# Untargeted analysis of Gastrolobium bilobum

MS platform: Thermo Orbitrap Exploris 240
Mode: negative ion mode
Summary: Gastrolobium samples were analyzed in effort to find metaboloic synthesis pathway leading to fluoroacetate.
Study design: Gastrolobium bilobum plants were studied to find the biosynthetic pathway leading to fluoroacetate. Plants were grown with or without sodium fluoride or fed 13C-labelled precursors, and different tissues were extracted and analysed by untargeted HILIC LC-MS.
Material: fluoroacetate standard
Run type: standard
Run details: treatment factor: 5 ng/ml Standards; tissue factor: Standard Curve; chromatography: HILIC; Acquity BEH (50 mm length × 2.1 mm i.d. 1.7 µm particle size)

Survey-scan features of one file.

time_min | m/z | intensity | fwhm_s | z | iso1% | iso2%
3.09 | 92.0070 | 1.1e6 | 1 | - | - | -
3.09 | 61.9884 | 1.2e6 | 1 | - | - | -
3.10 | 89.0244 | 4.6e5 | 2 | - | - | -
3.11 | 93.0079 | 4.5e5 | 6 | - | - | -
3.11 | 132.8679 | 7.7e5 | 2 | - | - | -
3.11 | 92.0070 | 9.9e5 | 2 | - | - | -
3.13 | 91.0036 | 4.5e7 | 1 | 1 | 2 | -
3.14 | 91.0036 | 4.3e7 | 1 | 1 | 2 | 1
3.15 | 61.9884 | 1.3e6 | 3 | - | - | -
3.15 | 258.9159 | 4.8e5 | 28 | - | - | -
3.16 | 132.8679 | 7.5e5 | 2 | - | - | -
3.16 | 91.0036 | 4.3e7 | 1 | - | - | -
3.17 | 92.0070 | 9.8e5 | 2 | - | - | -
3.18 | 91.0036 | 4.4e7 | 1 | - | - | -
3.20 | 91.0036 | 4.3e7 | 1 | - | - | -
3.20 | 112.9856 | 3.4e6 | 6 | - | - | -
3.20 | 61.9884 | 1.4e6 | 3 | - | - | -
3.20 | 132.8679 | 7.7e5 | 3 | - | - | -
3.22 | 61.9884 | 1.5e6 | 1 | - | - | -
3.23 | 89.0244 | 4.7e5 | 11 | - | - | -
3.24 | 91.0036 | 4.3e7 | 1 | 1 | 2 | -
3.25 | 146.9660 | 1.2e6 | 14 | - | - | -
3.25 | 92.0070 | 9.9e5 | 2 | - | - | -
3.26 | 132.8678 | 7.7e5 | 1 | - | - | -
3.27 | 112.9856 | 3.3e6 | 7 | - | - | -
3.28 | 91.0036 | 4.2e7 | 2 | - | - | -
3.28 | 132.8678 | 7.1e5 | 2 | - | - | -
3.28 | 394.8907 | 3.4e5 | 19 | - | - | -
3.28 | 93.0079 | 4.3e5 | 4 | - | - | -
3.28 | 326.9034 | 4.6e5 | 22 | - | - | -
3.30 | 61.9884 | 1.6e6 | 4 | - | - | -
3.31 | 146.9660 | 1.3e6 | 1 | - | - | -
3.33 | 91.0036 | 4.3e7 | 3 | 1 | 2 | -
3.33 | 89.0244 | 4.5e5 | 10 | - | - | -
3.34 | 132.8679 | 7.1e5 | 2 | - | - | -
3.35 | 146.9660 | 1.4e6 | 2 | - | - | -
3.36 | 132.8678 | 7.0e5 | 1 | - | - | -
3.36 | 93.0079 | 4.1e5 | 4 | - | - | -
3.38 | 129.9758 | 3.4e5 | 29 | - | - | -
3.38 | 91.0036 | 4.1e7 | 2 | 1 | 2 | -
3.39 | 92.0070 | 9.4e5 | 3 | - | - | -
3.39 | 132.8679 | 6.4e5 | 2 | - | - | -
3.40 | 146.9660 | 1.6e6 | 3 | - | - | -
3.41 | 146.9660 | 1.7e6 | 1 | - | - | -
3.41 | 248.9605 | 3.9e5 | 20 | - | - | -
3.42 | 91.0036 | 4.0e7 | 1 | - | - | -
3.42 | 93.0078 | 3.9e5 | 1 | - | - | -
3.43 | 197.9632 | 4.5e5 | 32 | - | - | -
3.43 | 91.0036 | 4.0e7 | 2 | - | - | -
3.45 | 132.8679 | 5.2e5 | 1 | - | - | -
3.45 | 146.9660 | 1.9e6 | 3 | - | - | -
3.46 | 91.0036 | 3.8e7 | 1 | - | - | -
3.46 | 162.8391 | 3.0e5 | 33 | - | - | -
3.47 | 61.9884 | 2.2e6 | 10 | - | - | -
3.47 | 92.0070 | 9.4e5 | 2 | - | - | -
3.47 | 160.8420 | 3.2e5 | 31 | - | - | -
3.48 | 61.9884 | 2.5e6 | 1 | - | - | -
3.48 | 93.0079 | 4.0e5 | 4 | - | - | -
3.50 | 146.9660 | 2.0e6 | 8 | - | - | -
3.50 | 92.0070 | 9.1e5 | 3 | - | - | -
3.50 | 61.9884 | 2.4e6 | 1 | - | - | -
3.51 | 100.9336 | 6.1e5 | 2 | - | - | -
3.52 | 91.0036 | 3.8e7 | 2 | 1 | 2 | -
3.52 | 61.9884 | 2.5e6 | 1 | - | - | -
3.53 | 91.0036 | 3.7e7 | 1 | - | - | -
3.53 | 116.9285 | 4.0e5 | 5 | - | - | -
3.54 | 93.0078 | 3.5e5 | 1 | - | - | -
3.55 | 61.9884 | 2.5e6 | 3 | - | - | -
3.55 | 92.0070 | 8.3e5 | 1 | - | - | -
3.55 | 116.9285 | 4.7e5 | 1 | - | - | -
3.56 | 91.0036 | 3.6e7 | 1 | - | - | -
3.57 | 92.0070 | 8.0e5 | 1 | - | - | -
3.57 | 116.9285 | 5.3e5 | 1 | - | - | -
3.58 | 144.9235 | 1.5e6 | 3 | - | - | -
3.60 | 91.0036 | 3.3e7 | 1 | - | - | -
3.60 | 92.0070 | 8.0e5 | 1 | - | - | -
3.61 | 116.9285 | 5.7e5 | 2 | - | - | -
3.61 | 91.0036 | 3.4e7 | 2 | 1 | 2 | 1
3.64 | 100.9336 | 2.1e6 | 7 | - | - | -
3.66 | 101.9338 | 3.0e5 | 10 | - | - | -
3.67 | 91.0036 | 3.2e7 | 2 | 1 | 2 | -
3.67 | 100.9336 | 2.2e6 | 1 | - | - | -
3.68 | 144.9235 | 2.1e6 | 6 | - | - | -
3.70 | 92.0070 | 7.9e5 | 3 | - | - | -
3.70 | 91.0021 | 7.7e5 | 2 | - | - | -
3.70 | 91.0000 | 2.6e5 | 3 | - | - | -
3.71 | 93.0079 | 3.6e5 | 6 | - | - | -
3.72 | 100.9336 | 2.2e6 | 2 | - | - | -
3.73 | 91.0036 | 3.2e7 | 2 | 1 | 2 | -
3.74 | 116.9285 | 4.8e5 | 2 | - | - | -
3.76 | 91.0036 | 3.2e7 | 1 | - | - | -
3.76 | 144.9234 | 2.1e6 | 1 | - | - | -
3.76 | 116.9285 | 4.1e5 | 1 | - | - | -
3.76 | 100.9336 | 2.3e6 | 3 | - | - | -
3.78 | 91.0036 | 3.2e7 | 1 | - | - | -
3.78 | 116.9285 | 4.2e5 | 1 | - | - | -
3.79 | 144.9235 | 2.3e6 | 1 | - | - | -
3.79 | 93.0079 | 3.2e5 | 2 | - | - | -
